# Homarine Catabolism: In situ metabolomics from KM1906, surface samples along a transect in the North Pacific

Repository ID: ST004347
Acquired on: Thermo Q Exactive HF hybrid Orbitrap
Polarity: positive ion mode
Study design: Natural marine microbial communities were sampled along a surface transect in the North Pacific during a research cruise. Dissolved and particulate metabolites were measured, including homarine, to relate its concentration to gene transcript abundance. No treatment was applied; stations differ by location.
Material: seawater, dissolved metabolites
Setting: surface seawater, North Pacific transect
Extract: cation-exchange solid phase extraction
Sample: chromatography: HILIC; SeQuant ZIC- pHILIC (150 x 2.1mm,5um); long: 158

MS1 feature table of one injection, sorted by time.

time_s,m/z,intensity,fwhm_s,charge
540,114.067,1.5e4,12,-
541,224.992,2.3e4,18,-
542,235.042,3.4e4,19,-
542,378.863,2.6e4,34,-
543,202.922,3.6e4,29,-
543,157.029,2.1e4,40,-
543,128.071,1.5e4,11,-
544,356.881,5.7e4,36,-
544,338.870,2.3e4,24,-
545,234.918,5.4e4,32,-
545,118.050,3.4e4,15,-
545,60.058,3.3e4,36,-
545,395.054,3.3e4,15,-
545,294.973,1.7e4,23,-
545,145.170,1.6e4,27,-
545,213.094,1.6e4,18,-
545,205.948,4.7e4,14,-
545,137.984,4.2e4,33,-
545,212.074,3.8e4,8,-
545,199.939,2.0e4,11,-
545,340.349,1.8e4,25,-
545,438.830,1.8e4,4,-
545,164.982,1.6e4,10,-
547,195.000,6.5e4,14,-
547,145.986,2.0e4,14,-
547,416.848,1.8e4,31,-
547,135.017,1.8e4,10,-
547,266.101,1.7e4,23,-
547,152.071,5.8e4,20,-
547,188.027,2.5e4,37,-
547,161.056,1.9e4,17,-
547,183.102,1.6e4,17,-
547,185.961,1.5e4,12,-
548,77.110,6.9e4,19,-
548,100.040,6.5e4,18,-
548,240.919,4.5e4,32,-
548,300.977,1.5e4,5,-
549,162.929,3.2e4,32,-
549,78.956,2.6e4,43,-
549,315.921,2.0e4,24,-
549,411.057,1.5e4,37,-
550,76.104,2.7e4,17,-
550,203.956,2.3e4,30,-
550,168.066,2.2e4,23,-
550,209.015,2.0e4,17,-
550,155.118,1.8e4,11,-
550,212.165,1.6e4,31,-
551,124.118,7.0e4,18,-
551,275.992,1.7e4,7,-
551,188.948,1.7e4,35,-
553,121.102,6.8e4,18,-
553,120.941,1.9e4,6,-
554,195.121,4.3e4,29,-
554,227.296,1.7e4,10,-
554,313.177,1.5e4,34,-
554,211.170,1.5e4,7,-
555,355.369,3.2e4,116,-
555,111.081,1.7e4,7,-
555,211.108,1.7e4,35,-
556,164.075,2.7e4,18,-
556,376.898,1.7e4,8,-
556,246.099,1.6e4,27,-
556,141.091,1.6e4,29,-
557,116.053,1.6e4,24,-
558,85.052,6.0e4,11,-
558,354.052,5.9e4,182,-
558,349.995,5.6e4,26,-
558,107.061,4.5e4,6,-
558,137.057,3.9e4,9,-
558,97.051,2.8e4,17,-
558,261.144,2.5e4,22,-
558,144.081,2.4e4,38,-
558,136.062,2.3e4,14,-
558,99.092,2.0e4,15,-
558,179.064,1.9e4,78,-
558,146.081,1.8e4,12,-
558,73.040,1.7e4,24,-
558,170.118,1.5e4,26,-
559,96.056,6.1e4,9,-
559,96.045,6.0e4,22,-
559,120.056,5.0e4,14,-
559,69.046,3.7e4,14,-
559,159.023,2.7e4,5,-
559,106.066,2.0e4,7,-
559,84.081,2.0e4,14,-
559,134.097,1.9e4,8,-
559,123.972,1.7e4,8,-
559,98.061,1.5e4,35,-
560,198.011,4.7e4,22,-
560,84.058,2.6e4,20,-
560,124.040,2.2e4,23,-
560,104.024,2.1e4,18,-
560,239.129,2.0e4,133,-
560,241.004,1.9e4,46,-
560,125.082,1.7e4,24,-
560,121.040,1.7e4,6,-
560,128.071,1.6e4,15,-
560,680.481,1.6e4,29,-
560,138.055,1.5e4,31,-
560,158.137,1.5e4,9,-
